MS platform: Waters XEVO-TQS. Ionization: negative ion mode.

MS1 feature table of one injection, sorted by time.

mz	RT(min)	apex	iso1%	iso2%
310.109	7.55	1.1e7	-	-
386.736	7.55	1.1e7	-	-
70.735	7.55	1.1e7	-	-
386.544	7.55	1.1e7	-	-
309.469	7.55	1.1e7	-	-
70.991	7.55	1.1e7	-	-
310.237	7.55	1.1e7	-	-
386.800	7.55	1.0e7	-	-
70.671	7.55	1.0e7	-	-
289.112	7.55	1.0e7	-	-
88.918	7.55	1.0e7	-	-
288.664	7.55	9.9e6	-	-
310.941	7.55	9.9e6	-	-
387.056	7.55	9.9e6	-	-
273.363	7.55	9.8e6	-	-
290.392	7.55	9.7e6	-	-
309.853	7.55	9.6e6	-	-
310.045	7.55	9.5e6	-	-
114.400	7.55	9.5e6	-	-
309.725	7.55	9.5e6	-	-
311.005	7.55	9.5e6	-	-
310.877	7.55	9.4e6	-	-
386.480	7.55	9.3e6	-	-
135.079	7.55	9.3e6	-	-
288.599	7.55	9.0e6	-	-
309.981	7.55	9.0e6	-	-
134.951	7.55	8.7e6	-	-
386.864	7.55	8.6e6	-	-
310.173	7.55	8.5e6	-	-
386.352	7.55	8.5e6	-	-
89.046	7.55	8.3e6	-	-
289.176	7.55	8.3e6	-	-
309.789	7.55	8.3e6	-	-
70.543	7.55	8.0e6	-	-
70.607	7.55	8.0e6	-	-
288.728	7.55	7.9e6	-	-
289.048	7.55	7.9e6	-	-
88.854	7.55	7.8e6	-	-
89.110	7.55	7.8e6	-	-
135.015	7.55	7.8e6	-	-
386.416	7.55	7.8e6	-	-
88.726	7.55	7.8e6	-	-
310.493	7.55	7.6e6	-	-
88.790	7.55	7.4e6	-	-
88.662	7.55	7.3e6	-	-
135.143	7.55	7.2e6	-	-
71.247	7.55	7.2e6	-	-
134.887	7.55	7.2e6	-	-
88.598	7.55	7.1e6	-	-
310.365	7.55	6.9e6	-	-
134.375	7.55	6.9e6	-	-
89.174	7.55	6.8e6	-	-
134.823	7.55	6.5e6	-	-
290.328	7.55	6.4e6	-	-
70.479	7.55	6.3e6	-	-
309.597	7.55	6.0e6	-	-
288.471	7.55	5.8e6	-	-
134.631	7.55	5.8e6	-	-
289.304	7.55	5.6e6	-	-
386.288	7.55	5.6e6	-	-
311.262	7.55	5.4e6	-	-
291.288	7.55	5.3e6	-	-
134.695	7.55	5.3e6	-	-
88.534	7.55	5.1e6	-	-
288.407	7.55	4.7e6	-	-
276.884	7.55	4.6e6	-	-
89.302	7.55	4.3e6	-	-
135.271	7.55	4.2e6	-	-
88.470	7.55	3.9e6	-	-
115.616	7.55	3.6e6	-	-
115.872	7.55	3.3e6	-	-
115.744	7.55	3.2e6	-	-
288.343	7.55	3.1e6	-	-
116.000	7.55	3.0e6	-	-
277.268	7.55	2.8e6	-	-
134.439	7.55	2.7e6	-	-
116.192	7.55	2.6e6	-	-
135.335	7.55	2.6e6	-	-
277.140	7.55	2.6e6	-	-
161.136	7.55	2.5e6	-	-
277.332	7.55	2.5e6	-	-
289.368	7.55	2.4e6	-	-
160.752	7.55	2.2e6	-	-
160.944	7.55	1.9e6	-	-
160.624	7.55	1.5e6	-	-
160.688	7.55	1.5e6	-	-
386.224	7.55	1.1e6	-	-
132.326	7.60	6.9e6	-	-
276.500	7.60	4.9e6	-	-
276.692	7.60	3.8e6	-	-
277.076	7.60	3.6e6	-	-
161.072	7.60	2.2e6	-	-
116.064	7.60	2.0e6	-	-
289.496	7.60	1.9e6	-	-
161.008	7.60	1.5e6	-	-
230.791	7.60	1.3e6	-	-
450.302	7.64	1.8e6	-	-
331.427	7.69	3.6e6	-	-
332.707	7.69	1.9e6	-	-
478.403	7.69	1.0e6	-	-
331.491	7.73	4.0e6	-	-
332.259	7.73	2.3e6	-	-
140.713	7.73	2.1e6	-	-
118.753	7.73	1.5e6	-	-
450.430	7.73	1.1e6	-	-
283.158	7.77	4.7e6	-	-
331.555	7.77	3.6e6	-	-
332.131	7.77	3.5e6	-	-
331.875	7.77	3.2e6	-	-
140.905	7.77	2.4e6	-	-
331.299	7.77	2.2e6	-	-
255.566	7.77	2.2e6	-	-
140.969	7.77	2.2e6	-	-
450.109	7.77	1.4e6	-	-
332.451	7.77	1.3e6	-	-
332.003	7.82	5.1e6	-	-
331.747	7.82	4.7e6	-	-
331.811	7.82	3.9e6	-	-
331.619	7.82	3.8e6	-	-
331.683	7.82	2.8e6	-	-
164.786	7.82	2.8e6	-	-
332.195	7.82	2.5e6	-	-
140.841	7.82	2.3e6	-	-
450.494	7.82	1.4e6	-	-
332.067	7.86	5.0e6	-	-
331.939	7.86	3.7e6	-	-
331.363	7.86	2.8e6	-	-
179.382	7.86	1.8e6	-	-
140.585	7.86	1.7e6	-	-
141.161	7.86	1.6e6	-	-
450.045	7.86	1.6e6	-	-
118.945	7.86	1.5e6	-	-
118.689	7.86	1.4e6	-	-
478.275	7.86	1.2e6	-	-
332.515	7.86	1.0e6	-	-
119.265	7.86	1.0e6	-	-
174.709	7.91	1.1e7	-	-
119.009	7.91	3.7e6	-	-
332.643	7.91	1.8e6	-	-
140.777	7.91	1.7e6	-	-
118.625	7.91	1.5e6	-	-
151.021	7.91	1.4e6	-	-
174.965	7.95	1.2e7	-	-
175.093	7.95	1.2e7	-	-
174.645	7.95	1.0e7	-	-
175.157	7.95	9.7e6	-	-
174.517	7.95	9.4e6	-	-
98.586	7.95	4.5e6	-	-
217.091	7.95	4.0e6	-	-
466.881	7.95	3.0e6	-	-
175.285	7.95	2.6e6	-	-
283.478	7.95	1.5e6	-	-
118.881	7.95	1.4e6	-	-
118.817	7.95	1.4e6	-	-
450.558	7.95	1.1e6	-	-
190.330	7.99	8.7e6	-	-
189.498	7.99	8.5e6	-	-
189.434	7.99	5.0e6	-	-
314.718	7.99	3.1e6	-	-
314.654	7.99	2.5e6	-	-
120.866	7.99	1.5e6	-	-
62.027	7.99	1.5e6	-	-
217.283	7.99	1.4e6	-	-
61.835	7.99	1.3e6	-	-
118.561	7.99	9.4e5	-	-
61.515	7.99	8.3e5	-	-
231.047	8.04	3.0e6	-	-
314.462	8.04	2.9e6	-	-
165.298	8.04	2.6e6	-	-
230.855	8.04	2.5e6	-	-
314.590	8.04	2.0e6	-	-
164.529	8.04	1.7e6	-	-
201.022	8.04	1.6e6	-	-
264.913	8.04	1.6e6	-	-
195.068	8.08	1.1e7	-	-
194.684	8.08	8.6e6	-	-
195.132	8.08	8.4e6	-	-
195.196	8.08	7.9e6	-	-
194.427	8.08	7.7e6	-	-
314.782	8.08	4.5e6	-	-
195.260	8.08	4.4e6	-	-
194.363	8.08	4.1e6	-	-
315.039	8.08	3.7e6	-	-
314.847	8.08	3.1e6	-	-
195.324	8.08	2.9e6	-	-
314.975	8.08	2.8e6	-	-
314.334	8.08	2.6e6	-	-
279.061	8.08	2.6e6	-	-
171.956	8.08	1.5e6	-	-
79.314	8.12	1.2e7	-	-
194.619	8.12	9.9e6	-	-
176.309	8.12	8.5e6	-	-
194.555	8.12	8.3e6	-	-
194.491	8.12	8.2e6	-	-
254.734	8.12	7.6e6	-	-
254.670	8.12	7.3e6	-	-
254.798	8.12	6.4e6	-	-
254.862	8.12	6.4e6	-	-
177.334	8.12	6.1e6	-	-
254.926	8.12	6.1e6	-	-
254.606	8.12	5.8e6	-	-
255.118	8.12	5.2e6	-	-
254.478	8.12	4.6e6	-	-
174.325	8.12	4.3e6	-	-
254.542	8.12	3.9e6	-	-
158.960	8.12	3.8e6	-	-
238.985	8.12	3.8e6	-	-
239.049	8.12	2.9e6	-	-
356.009	8.12	2.7e6	-	-
238.793	8.12	2.4e6	-	-
314.526	8.12	2.3e6	-	-
278.933	8.12	1.9e6	-	-
114.592	8.17	1.2e7	-	-
114.464	8.17	7.6e6	-	-
254.990	8.17	6.3e6	-	-
255.054	8.17	6.0e6	-	-
355.753	8.17	2.6e6	-	-
218.563	8.17	2.5e6	-	-
314.398	8.17	2.1e6	-	-
211.329	8.21	2.5e6	-	-
296.346	8.21	1.6e6	-	-
117.025	8.26	7.6e6	-	-
117.217	8.26	5.8e6	-	-
232.839	8.26	2.4e6	-	-
210.497	8.26	2.1e6	-	-
224.965	8.26	1.5e6	-	-
117.153	8.30	9.8e6	-	-
116.833	8.30	9.7e6	-	-
116.961	8.30	8.9e6	-	-
116.897	8.30	8.8e6	-	-
116.769	8.30	6.8e6	-	-
116.704	8.30	6.7e6	-	-
150.893	8.30	6.1e6	-	-
150.829	8.30	5.2e6	-	-
116.640	8.30	4.8e6	-	-
117.281	8.30	4.5e6	-	-
116.576	8.30	4.3e6	-	-
150.701	8.30	3.3e6	-	-
150.765	8.30	3.1e6	-	-
150.957	8.30	2.6e6	-	-
225.029	8.30	1.4e6	-	-
199.037	8.34	6.6e6	-	-
198.973	8.34	6.3e6	-	-
198.909	8.34	5.8e6	-	-
198.845	8.34	5.6e6	-	-
197.885	8.34	5.4e6	-	-
198.717	8.34	5.0e6	-	-
199.229	8.34	5.0e6	-	-
198.653	8.34	4.8e6	-	-
198.013	8.34	4.7e6	-	-
198.781	8.34	4.1e6	-	-
199.101	8.34	3.5e6	-	-
197.821	8.34	3.3e6	-	-
198.589	8.34	3.0e6	-	-
210.881	8.39	4.2e6	-	-
210.817	8.39	3.8e6	-	-
210.945	8.39	3.6e6	-	-
466.689	8.39	3.4e6	-	-
466.497	8.39	3.3e6	-	-
210.753	8.39	3.2e6	-	-
467.073	8.39	2.9e6	-	-
467.137	8.39	2.9e6	-	-
466.945	8.39	2.7e6	-	-
210.625	8.39	2.6e6	-	-
110.814	8.39	2.6e6	-	-
466.817	8.39	2.3e6	-	-
234.888	8.39	1.5e6	-	-
110.750	8.39	1.3e6	-	-
140.585	8.39	1.1e6	-	-
191.226	8.43	1.2e7	-	-
189.754	8.43	1.2e7	-	-
190.010	8.43	1.1e7	-	-
190.586	8.43	1.1e7	-	-
190.138	8.43	1.0e7	-	-
189.626	8.43	9.3e6	-	-
191.290	8.43	7.9e6	-	-
190.202	8.43	7.8e6	-	-
190.394	8.43	7.2e6	-	-
189.562	8.43	7.0e6	-	-
189.498	8.43	6.9e6	-	-
194.363	8.43	4.6e6	-	-
218.755	8.43	4.0e6	-	-
467.009	8.43	3.3e6	-	-
211.073	8.43	3.2e6	-	-
467.201	8.43	2.5e6	-	-
466.561	8.43	2.3e6	-	-
210.561	8.43	2.2e6	-	-
466.625	8.43	2.1e6	-	-
467.265	8.43	2.0e6	-	-
255.566	8.43	2.0e6	-	-
274.964	8.43	1.6e6	-	-
141.161	8.43	1.6e6	-	-
478.275	8.43	8.6e5	-	-
190.458	8.48	8.6e6	-	-
190.522	8.48	8.2e6	-	-
191.354	8.48	5.3e6	-	-
191.418	8.48	4.2e6	-	-
211.137	8.48	4.0e6	-	-
295.065	8.48	3.8e6	-	-
111.070	8.48	3.2e6	-	-
120.866	8.48	2.9e6	-	-
211.201	8.48	2.9e6	-	-
294.809	8.48	2.9e6	-	-
294.617	8.48	2.7e6	-	-
120.930	8.48	2.5e6	-	-
295.001	8.48	2.4e6	-	-
294.937	8.48	2.1e6	-	-
294.745	8.48	2.0e6	-	-
120.802	8.48	1.8e6	-	-
110.622	8.48	1.7e6	-	-
283.542	8.48	1.6e6	-	-
252.941	8.48	1.1e6	-	-
248.460	8.52	1.2e7	-	-
248.396	8.52	4.9e6	-	-
296.986	8.52	3.5e6	-	-
211.265	8.52	2.5e6	-	-
164.465	8.52	2.0e6	-	-
295.129	8.52	1.8e6	-	-
249.869	8.52	1.8e6	-	-
282.646	8.52	1.7e6	-	-
249.228	8.56	1.2e7	-	-
249.292	8.56	1.1e7	-	-
249.420	8.56	4.8e6	-	-
115.296	8.56	4.1e6	-	-
147.051	8.56	1.8e6	-	-
294.553	8.56	1.6e6	-	-
266.769	8.61	1.2e7	-	-
267.089	8.61	1.1e7	-	-
265.745	8.61	1.1e7	-	-
266.833	8.61	9.1e6	-	-
148.780	8.61	8.5e6	-	-
148.908	8.61	7.9e6	-	-
149.036	8.61	7.4e6	-	-
267.218	8.61	7.4e6	-	-
266.321	8.61	7.3e6	-	-
267.025	8.61	7.3e6	-	-
148.844	8.61	7.0e6	-	-
115.104	8.61	6.7e6	-	-
148.588	8.61	6.6e6	-	-
148.972	8.61	6.5e6	-	-
149.100	8.61	6.4e6	-	-
149.164	8.61	6.2e6	-	-
148.524	8.61	6.0e6	-	-
115.232	8.61	5.9e6	-	-
148.652	8.61	5.8e6	-	-
149.228	8.61	5.3e6	-	-
114.720	8.61	5.3e6	-	-
115.040	8.61	5.3e6	-	-
148.716	8.61	5.2e6	-	-
115.168	8.61	4.9e6	-	-
114.592	8.61	4.7e6	-	-
232.967	8.65	3.7e6	-	-
111.134	8.65	3.2e6	-	-
232.711	8.65	2.6e6	-	-
232.839	8.65	2.1e6	-	-
120.610	8.65	1.7e6	-	-
232.583	8.65	1.7e6	-	-
76.753	8.65	1.2e6	-	-
164.722	8.70	4.6e6	-	-
164.658	8.70	4.3e6	-	-
164.786	8.70	4.2e6	-	-
237.065	8.70	3.8e6	-	-
165.042	8.70	3.7e6	-	-
165.170	8.70	3.4e6	-	-
165.234	8.70	3.2e6	-	-
233.160	8.70	2.8e6	-	-
121.186	8.70	2.4e6	-	-
118.561	8.70	1.7e6	-	-
314.654	8.70	1.5e6	-	-
191.803	8.70	9.0e5	-	-
236.873	8.74	4.5e6	-	-
236.617	8.74	3.8e6	-	-
236.937	8.74	3.4e6	-	-
164.593	8.74	3.3e6	-	-
278.805	8.74	1.9e6	-	-
140.649	8.74	9.1e5	-	-
281.045	8.74	8.9e5	-	-
164.914	8.78	4.5e6	-	-
164.850	8.78	4.4e6	-	-
232.775	8.78	3.1e6	-	-
232.647	8.78	2.6e6	-	-
253.069	8.78	1.4e6	-	-
210.561	8.78	1.0e6	-	-
164.978	8.83	4.4e6	-	-
120.994	8.83	2.7e6	-	-
233.031	8.83	2.3e6	-	-
121.250	8.83	2.1e6	-	-
120.674	8.83	1.7e6	-	-
217.027	8.83	1.5e6	-	-
141.289	8.83	1.3e6	-	-
134.695	8.83	1.1e6	-	-
315.103	8.83	1.0e6	-	-
164.529	8.87	2.8e6	-	-
165.298	8.87	2.5e6	-	-
140.841	8.87	1.7e6	-	-
253.005	8.87	1.4e6	-	-
141.225	8.87	1.1e6	-	-
449.789	8.87	1.1e6	-	-
127.652	8.87	9.1e5	-	-
110.878	8.92	1.4e6	-	-
